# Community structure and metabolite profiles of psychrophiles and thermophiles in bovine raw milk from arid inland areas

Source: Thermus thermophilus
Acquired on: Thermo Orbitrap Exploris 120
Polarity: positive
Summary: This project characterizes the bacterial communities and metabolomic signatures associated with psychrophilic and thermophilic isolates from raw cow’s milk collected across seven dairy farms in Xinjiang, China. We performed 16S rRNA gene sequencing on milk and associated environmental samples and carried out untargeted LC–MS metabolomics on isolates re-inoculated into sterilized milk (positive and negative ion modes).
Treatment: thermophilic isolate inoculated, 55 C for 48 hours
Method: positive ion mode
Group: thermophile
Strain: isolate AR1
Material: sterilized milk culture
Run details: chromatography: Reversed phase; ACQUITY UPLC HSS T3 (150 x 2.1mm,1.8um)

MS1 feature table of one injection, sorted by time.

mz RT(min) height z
263.2375 7.24 8.7e5 -
280.2641 7.24 8.6e6 1
512.4166 7.24 2.7e6 -
336.3268 7.24 1.9e6 1
474.3492 7.24 6.1e5 -
340.3944 7.25 4.8e6 1
468.3903 7.25 2.1e6 1
517.3718 7.25 1.8e6 1
344.3166 7.25 7.6e5 -
421.2327 7.25 4.4e5 -
781.7628 7.25 4.1e5 -
887.6843 7.25 5.8e5 1
326.3789 7.25 5.2e5 -
693.4788 7.25 4.5e5 1
485.1135 7.26 3.7e6 1
463.1315 7.26 2.9e6 1
445.1210 7.26 2.5e6 1
371.1020 7.26 1.6e6 1
297.0830 7.26 1.0e6 1
480.1580 7.26 8.8e5 1
223.0640 7.27 1.1e6 -
628.1960 7.27 4.0e6 1
633.1511 7.27 2.3e6 1
887.4783 7.27 5.1e5 -
864.2154 7.27 4.6e5 -
304.2640 7.27 4.1e5 -
322.2747 7.28 2.1e6 1
631.1949 7.28 6.8e5 1
862.0330 7.28 4.8e5 -
319.2126 7.29 1.3e6 1
342.2286 7.29 4.1e5 -
301.2019 7.29 4.8e5 -
353.3786 7.29 4.1e5 -
848.0099 7.30 6.5e5 -
863.6196 7.30 4.9e5 -
569.4318 7.31 8.7e5 -
850.4239 7.31 6.3e5 -
354.4102 7.32 3.2e6 -
851.4134 7.32 9.5e5 -
427.3213 7.32 5.8e5 -
369.2619 7.32 5.5e5 -
551.4262 7.32 4.4e5 -
228.2326 7.32 5.8e5 -
473.3458 7.34 2.1e6 1
429.3195 7.34 3.0e6 1
568.4287 7.34 1.8e6 -
424.3644 7.34 1.6e6 1
363.3114 7.34 9.4e5 -
355.4136 7.34 8.5e5 -
782.7554 7.34 4.4e5 -
380.3379 7.35 1.1e6 -
887.6848 7.35 7.5e5 -
319.2850 7.36 9.2e5 -
336.3117 7.36 7.7e5 -
385.2933 7.36 3.0e6 1
341.2669 7.36 2.7e6 1
687.5016 7.37 5.1e5 -
352.3217 7.39 1.4e6 1
374.3038 7.39 9.4e5 -
863.0225 7.39 5.8e5 -
864.2154 7.39 7.2e5 -
370.3323 7.41 4.1e5 -
654.3332 7.42 2.3e6 1
659.2884 7.42 1.8e6 1
457.3137 7.42 1.2e6 -
545.3670 7.42 7.7e5 1
584.4382 7.42 7.2e5 -
682.3634 7.42 7.0e5 -
637.3065 7.42 3.9e6 1
501.3408 7.42 1.2e6 1
413.2882 7.42 1.2e6 -
496.3852 7.42 8.1e5 -
540.4116 7.43 9.1e5 -
589.3934 7.43 5.1e5 1
635.4532 7.43 4.1e5 -
452.3591 7.43 8.1e5 -
110.0202 7.44 5.3e6 -
553.2569 7.45 1.1e6 1
531.2751 7.45 8.7e5 1
576.3335 7.45 6.5e5 -
548.3018 7.45 5.9e5 -
849.0009 7.47 5.6e5 -
851.4139 7.48 9.8e5 -
849.1994 7.49 5.5e5 -
